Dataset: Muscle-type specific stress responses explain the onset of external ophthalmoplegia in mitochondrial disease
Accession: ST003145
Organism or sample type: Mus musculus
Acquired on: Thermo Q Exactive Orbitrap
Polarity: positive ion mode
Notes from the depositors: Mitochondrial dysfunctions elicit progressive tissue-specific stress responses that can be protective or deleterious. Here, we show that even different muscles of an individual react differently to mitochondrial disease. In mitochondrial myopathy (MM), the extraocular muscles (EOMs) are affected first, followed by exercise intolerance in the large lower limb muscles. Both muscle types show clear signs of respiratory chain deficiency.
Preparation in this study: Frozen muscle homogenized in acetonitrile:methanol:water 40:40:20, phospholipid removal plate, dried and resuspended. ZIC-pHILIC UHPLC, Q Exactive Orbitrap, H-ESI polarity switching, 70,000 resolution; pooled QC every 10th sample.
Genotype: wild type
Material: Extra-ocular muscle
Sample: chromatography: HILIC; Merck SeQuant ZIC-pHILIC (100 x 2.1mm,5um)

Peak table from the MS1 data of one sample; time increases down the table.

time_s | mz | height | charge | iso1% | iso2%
348 | 228.269 | 1.8e5 | - | - | -
348 | 85.028 | 1.7e5 | - | - | -
348 | 129.066 | 1.3e5 | - | - | -
349 | 141.066 | 2.2e6 | 1 | 8 | -
349 | 342.238 | 1.7e5 | - | - | -
349 | 249.107 | 1.2e5 | - | - | -
349 | 172.170 | 1.1e5 | - | - | -
350 | 115.063 | 2.2e6 | - | - | -
350 | 86.071 | 7.0e5 | - | - | -
350 | 228.122 | 6.4e5 | - | - | -
350 | 136.048 | 4.4e5 | - | - | -
350 | 95.060 | 1.8e5 | - | - | -
350 | 74.071 | 1.6e5 | - | - | -
350 | 408.209 | 1.5e5 | - | - | -
351 | 218.125 | 1.5e5 | - | - | -
351 | 156.138 | 1.5e5 | - | - | -
351 | 264.196 | 1.3e5 | - | - | -
351 | 155.093 | 1.2e5 | - | - | -
353 | 218.150 | 4.5e5 | - | - | -
353 | 326.157 | 1.4e5 | - | - | -
353 | 367.155 | 1.1e5 | - | - | -
353 | 294.112 | 1.1e5 | - | - | -
354 | 137.046 | 1.1e6 | - | - | -
354 | 352.198 | 2.9e5 | - | - | -
354 | 123.040 | 2.0e5 | - | - | -
354 | 156.113 | 1.3e5 | - | - | -
355 | 86.071 | 5.1e5 | - | - | -
355 | 114.035 | 2.0e5 | - | - | -
356 | 366.152 | 8.0e5 | - | - | -
356 | 325.154 | 7.6e5 | - | - | -
356 | 219.137 | 2.8e5 | - | - | -
356 | 320.295 | 2.6e5 | - | - | -
356 | 85.028 | 2.5e5 | - | - | -
356 | 114.091 | 2.3e5 | - | - | -
356 | 143.082 | 2.0e5 | - | - | -
357 | 137.081 | 2.2e6 | - | - | -
357 | 137.046 | 1.6e6 | 1 | 8 | -
357 | 114.071 | 5.4e5 | - | - | -
357 | 114.055 | 4.7e5 | - | - | -
357 | 181.053 | 4.4e5 | - | - | -
357 | 368.203 | 2.8e5 | - | - | -
357 | 114.078 | 1.8e5 | - | - | -
357 | 253.093 | 1.8e5 | - | - | -
357 | 116.067 | 1.3e5 | - | - | -
360 | 166.073 | 2.5e6 | 1 | 7 | -
360 | 224.128 | 1.9e6 | - | - | -
360 | 255.144 | 1.4e6 | 1 | 15 | -
360 | 229.145 | 5.5e5 | - | - | -
360 | 279.131 | 3.0e5 | - | - | -
360 | 139.018 | 2.3e5 | - | - | -
360 | 57.034 | 2.2e5 | - | - | -
360 | 70.065 | 2.0e5 | - | - | -
360 | 212.149 | 1.8e5 | - | - | -
360 | 307.143 | 1.3e5 | - | - | -
361 | 218.147 | 3.4e5 | - | - | -
361 | 292.191 | 2.1e5 | - | - | -
361 | 148.133 | 1.1e5 | - | - | -
362 | 229.164 | 4.8e5 | - | - | -
362 | 252.125 | 3.7e5 | - | - | -
362 | 172.206 | 2.5e5 | - | - | -
362 | 251.128 | 1.7e5 | - | - | -
362 | 131.070 | 1.6e5 | - | - | -
363 | 82.053 | 1.9e6 | 1 | 7 | -
363 | 201.052 | 8.4e5 | - | - | -
363 | 114.055 | 6.2e5 | - | - | -
363 | 144.175 | 5.2e5 | - | - | -
363 | 103.054 | 4.5e5 | - | - | -
363 | 189.073 | 3.9e5 | - | - | -
363 | 372.186 | 2.0e5 | - | - | -
363 | 250.140 | 1.6e5 | - | - | -
363 | 205.047 | 1.4e5 | - | - | -
364 | 59.061 | 2.5e6 | - | - | -
364 | 242.113 | 1.6e6 | 1 | 14 | -
365 | 229.166 | 7.3e5 | - | - | -
365 | 366.131 | 4.2e5 | - | - | -
365 | 175.108 | 2.2e5 | - | - | -
365 | 262.618 | 1.9e5 | - | - | -
365 | 77.038 | 1.6e5 | - | - | -
365 | 310.132 | 1.5e5 | - | - | -
365 | 392.233 | 1.4e5 | - | - | -
365 | 57.288 | 1.2e5 | - | - | -
367 | 184.118 | 1.4e6 | - | - | -
367 | 237.087 | 7.4e5 | - | - | -
367 | 394.199 | 2.7e5 | - | - | -
367 | 149.081 | 2.0e5 | - | - | -
367 | 171.101 | 1.5e5 | - | - | -
367 | 400.177 | 1.5e5 | - | - | -
367 | 264.124 | 1.4e5 | - | - | -
367 | 75.044 | 1.3e5 | - | - | -
368 | 166.079 | 2.4e6 | - | - | -
368 | 332.170 | 1.5e6 | 1 | 19 | -
368 | 130.086 | 8.2e5 | - | - | -
368 | 230.152 | 5.7e5 | - | - | -
368 | 303.071 | 5.1e5 | - | - | -
368 | 166.064 | 3.8e5 | - | - | -
368 | 232.129 | 3.1e5 | - | - | -
368 | 120.076 | 3.0e5 | - | - | -
368 | 219.098 | 2.9e5 | - | - | -
368 | 168.065 | 1.9e5 | - | - | -
368 | 165.858 | 1.5e5 | - | - | -
368 | 472.175 | 1.3e5 | - | - | -
368 | 263.114 | 1.2e5 | - | - | -
369 | 149.060 | 1.4e6 | 1 | 11 | -
369 | 190.107 | 1.4e6 | 1 | 10 | -
369 | 331.165 | 4.7e5 | - | - | -
369 | 404.218 | 3.9e5 | 1 | 32 | -
369 | 420.223 | 3.3e5 | - | - | -
369 | 410.217 | 3.0e5 | - | - | -
369 | 377.174 | 2.9e5 | - | - | -
369 | 282.143 | 2.5e5 | - | - | -
369 | 79.054 | 2.1e5 | - | - | -
369 | 70.065 | 2.0e5 | - | - | -
369 | 339.141 | 1.5e5 | - | - | -
369 | 195.088 | 1.4e5 | - | - | -
369 | 168.032 | 1.3e5 | - | - | -
369 | 138.087 | 1.1e5 | - | - | -
370 | 103.054 | 1.6e6 | 1 | 12 | -
370 | 131.049 | 1.5e6 | 1 | 9 | -
370 | 190.086 | 1.1e6 | - | - | -
370 | 262.116 | 9.0e5 | - | - | -
370 | 144.081 | 6.6e5 | - | - | -
370 | 77.038 | 3.8e5 | - | - | -
370 | 239.103 | 3.8e5 | - | - | -
370 | 139.085 | 2.7e5 | - | - | -
370 | 234.077 | 2.2e5 | - | - | -
370 | 121.078 | 1.9e5 | - | - | -
370 | 423.137 | 1.4e5 | - | - | -
370 | 136.076 | 1.3e5 | - | - | -
370 | 148.076 | 1.3e5 | - | - | -
370 | 104.062 | 1.1e5 | - | - | -
371 | 207.113 | 1.1e6 | - | - | -
371 | 93.070 | 4.0e5 | - | - | -
371 | 263.130 | 3.1e5 | - | - | -
371 | 166.314 | 1.6e5 | - | - | -
371 | 256.175 | 1.4e5 | - | - | -
371 | 161.100 | 1.3e5 | - | - | -
371 | 138.128 | 1.1e5 | - | - | -
372 | 166.092 | 2.0e6 | - | - | -
372 | 166.077 | 1.3e6 | - | - | -
372 | 118.065 | 1.1e6 | - | - | -
372 | 523.226 | 9.4e5 | 1 | 30 | -
372 | 298.167 | 8.4e5 | 1 | 15 | -
372 | 318.191 | 7.5e5 | 1 | 22 | -
372 | 166.098 | 6.5e5 | - | - | -
372 | 166.143 | 5.0e5 | - | - | -
372 | 91.054 | 4.5e5 | - | - | -
372 | 120.084 | 3.4e5 | - | - | -
372 | 229.139 | 2.5e5 | - | - | -
372 | 250.180 | 1.8e5 | - | - | -
372 | 165.861 | 1.4e5 | - | - | -
372 | 89.071 | 1.3e5 | - | - | -
372 | 274.165 | 1.2e5 | - | - | -
373 | 166.081 | 2.5e6 | - | - | -
373 | 166.080 | 1.9e6 | - | - | -
373 | 83.049 | 1.3e6 | - | - | -
373 | 167.084 | 1.2e6 | - | - | -
373 | 302.160 | 1.1e6 | 1 | 12 | -
373 | 149.060 | 1.0e6 | - | - | -
373 | 407.206 | 7.5e5 | - | - | -
373 | 226.082 | 5.6e5 | - | - | -
373 | 329.005 | 5.4e5 | - | - | -
373 | 89.060 | 4.3e5 | - | - | -
373 | 280.144 | 4.0e5 | - | - | -
373 | 250.051 | 3.6e5 | - | - | -
373 | 164.038 | 3.3e5 | - | - | -
373 | 245.077 | 2.9e5 | - | - | -
373 | 330.123 | 2.4e5 | - | - | -
373 | 310.176 | 2.2e5 | - | - | -
373 | 113.035 | 1.8e5 | - | - | -
373 | 80.049 | 1.6e5 | - | - | -
373 | 267.159 | 1.1e5 | - | - | -
373 | 246.206 | 1.1e5 | - | - | -
373 | 338.172 | 1.1e5 | - | - | -
375 | 101.060 | 2.2e6 | 1 | 7 | -
375 | 71.049 | 2.0e6 | 1 | 5 | -
375 | 160.097 | 1.4e6 | - | - | -
375 | 166.108 | 4.3e5 | - | - | -
375 | 107.049 | 3.8e5 | - | - | -
375 | 206.102 | 2.7e5 | - | - | -
375 | 146.027 | 1.8e5 | - | - | -
375 | 236.141 | 1.5e5 | - | - | -
375 | 275.171 | 1.5e5 | - | - | -
375 | 524.182 | 1.2e5 | - | - | -
375 | 306.264 | 1.1e5 | - | - | -
375 | 208.116 | 1.1e5 | - | - | -
376 | 59.061 | 2.2e6 | - | - | -
376 | 445.223 | 9.1e5 | - | - | -
376 | 227.139 | 4.9e5 | - | - | -
376 | 112.076 | 3.0e5 | - | - | -
376 | 410.156 | 1.9e5 | - | - | -
376 | 283.129 | 1.4e5 | - | - | -
376 | 300.157 | 1.4e5 | - | - | -
376 | 541.147 | 1.2e5 | - | - | -
377 | 330.060 | 2.5e6 | 1 | 13 | -
377 | 130.086 | 5.2e5 | - | - | -
377 | 215.139 | 2.2e5 | - | - | -
377 | 166.141 | 1.9e5 | - | - | -
378 | 295.124 | 1.7e5 | - | - | -
378 | 183.088 | 1.4e5 | - | - | -
379 | 271.140 | 2.8e5 | - | - | -
